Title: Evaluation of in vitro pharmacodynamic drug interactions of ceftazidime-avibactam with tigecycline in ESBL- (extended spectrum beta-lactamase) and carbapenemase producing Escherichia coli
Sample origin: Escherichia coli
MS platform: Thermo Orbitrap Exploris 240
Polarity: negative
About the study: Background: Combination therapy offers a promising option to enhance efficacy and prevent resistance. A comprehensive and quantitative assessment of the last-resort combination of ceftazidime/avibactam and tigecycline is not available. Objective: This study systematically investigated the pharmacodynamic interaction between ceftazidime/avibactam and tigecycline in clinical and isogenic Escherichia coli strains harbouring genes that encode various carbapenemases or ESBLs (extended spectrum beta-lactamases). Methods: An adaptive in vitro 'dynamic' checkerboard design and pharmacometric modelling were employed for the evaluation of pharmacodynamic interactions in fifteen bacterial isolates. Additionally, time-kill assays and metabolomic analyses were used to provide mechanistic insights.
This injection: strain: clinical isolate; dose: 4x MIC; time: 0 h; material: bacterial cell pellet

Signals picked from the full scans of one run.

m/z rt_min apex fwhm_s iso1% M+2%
79.4495 8.86 6.6e5 11 - -
872.0360 8.86 5.5e5 11 - -
867.0198 8.86 5.3e5 3 - -
528.9847 8.86 4.8e5 10 - -
727.0190 8.86 3.0e5 5 - -
756.5413 8.87 6.0e5 9 - -
76.2565 8.87 4.6e5 8 - -
749.0314 8.87 3.6e5 7 - -
826.0196 8.87 3.6e5 8 - -
440.9985 8.87 2.5e5 15 - -
70.3380 8.88 1.7e6 8 - -
225.0243 8.88 8.4e5 13 - -
96.7577 8.88 4.6e5 9 - -
772.9969 8.88 2.5e5 5 - -
381.0102 8.88 2.2e5 7 - -
799.0465 8.89 9.5e5 7 - -
831.0351 8.89 6.6e5 9 - -
620.0229 8.89 6.5e5 13 - -
790.0333 8.89 4.8e5 9 - -
468.8884 8.89 3.9e5 4 - -
305.0348 8.90 1.5e6 12 - -
456.0175 8.90 8.3e5 14 30 -
551.0603 8.90 7.4e5 11 - -
305.0086 8.90 5.5e5 9 - -
223.0271 8.90 5.4e5 6 - -
718.0458 8.90 4.0e5 8 - -
633.0692 8.90 3.6e5 9 - -
282.9757 8.90 3.6e5 11 - -
387.0432 8.91 1.6e6 12 - -
469.0513 8.91 9.5e5 8 - -
872.5378 8.91 3.7e5 6 - -
305.0422 8.91 3.1e5 7 - -
469.1722 8.91 2.9e5 9 - -
551.0426 8.92 1.9e6 8 - -
756.0393 8.92 1.4e6 9 - -
158.9392 8.92 3.0e5 9 - -
539.0213 8.92 2.6e5 12 - -
621.0245 8.92 2.5e5 7 - -
283.2641 8.92 2.2e5 6 - -
448.0369 8.92 2.0e5 7 - -
141.0399 8.93 2.1e6 11 - -
469.0089 8.93 9.1e5 13 - -
305.0982 8.93 5.0e5 12 - -
223.0129 8.93 4.5e5 9 - -
468.8928 8.93 4.1e5 10 - -
375.0158 8.93 2.2e5 10 - -
529.0375 8.93 2.1e5 17 - -
545.0152 8.93 2.1e5 11 - -
140.9947 8.94 2.0e6 11 - -
223.0668 8.94 2.1e5 12 - -
308.0309 8.95 2.8e5 7 - -
155.0326 8.95 2.0e5 3 - -
142.0233 8.96 3.7e5 15 - -
809.0215 8.96 3.0e5 8 - -
580.0590 8.96 2.2e5 6 - -
492.9909 8.96 2.1e5 12 - -
867.0181 8.96 2.1e5 7 - -
121.0887 8.96 2.0e5 4 - -
140.9939 8.97 1.7e6 3 - -
666.0686 8.97 6.0e5 7 - -
584.0656 8.98 5.8e5 7 - -
334.0499 8.98 3.7e5 5 - -
744.0643 8.98 1.4e5 5 - -
170.0437 8.99 7.8e5 6 - -
365.0321 8.99 5.1e5 31 - -
256.0538 8.99 4.6e5 6 - -
498.0561 8.99 3.2e5 7 - -
662.0615 8.99 1.9e5 7 - -
420.0604 9.00 1.3e6 8 - -
338.0572 9.00 1.2e6 6 - -
502.0631 9.00 9.5e5 7 - -
416.0534 9.00 4.9e5 6 - -
304.9484 9.00 4.1e5 11 - -
748.0712 9.00 3.3e5 9 - -
727.0191 9.00 1.9e5 9 - -
252.0466 9.00 1.6e5 5 - -
92.0476 9.01 1.7e6 11 - -
88.0405 9.01 4.7e5 16 - -
731.0116 9.01 3.9e5 12 - -
574.9933 9.01 2.6e5 16 - -
472.0041 9.01 2.1e5 13 - -
381.0101 9.01 1.9e5 26 - -
111.0201 9.01 1.4e5 138 - -
813.0153 9.01 1.4e5 7 - -
358.9954 9.02 1.8e5 14 - -
282.2522 9.03 1.5e5 6 - -
551.2095 9.03 1.1e5 4 - -
403.0006 9.04 9.7e5 16 14 -
567.0060 9.04 7.9e5 16 18 -
427.0189 9.04 2.6e5 14 - -
225.9946 9.04 2.1e5 4 - -
552.9909 9.04 1.6e5 8 - -
307.9977 9.04 1.4e5 4 - -
234.9760 9.04 1.2e5 61 - -
470.9876 9.04 9.8e4 14 - -
345.0159 9.05 3.0e5 14 - -
738.9995 9.05 2.0e5 16 - -
196.9945 9.06 3.7e5 14 - -
509.0219 9.06 2.2e5 9 - -
143.9915 9.08 1.1e6 32 - -
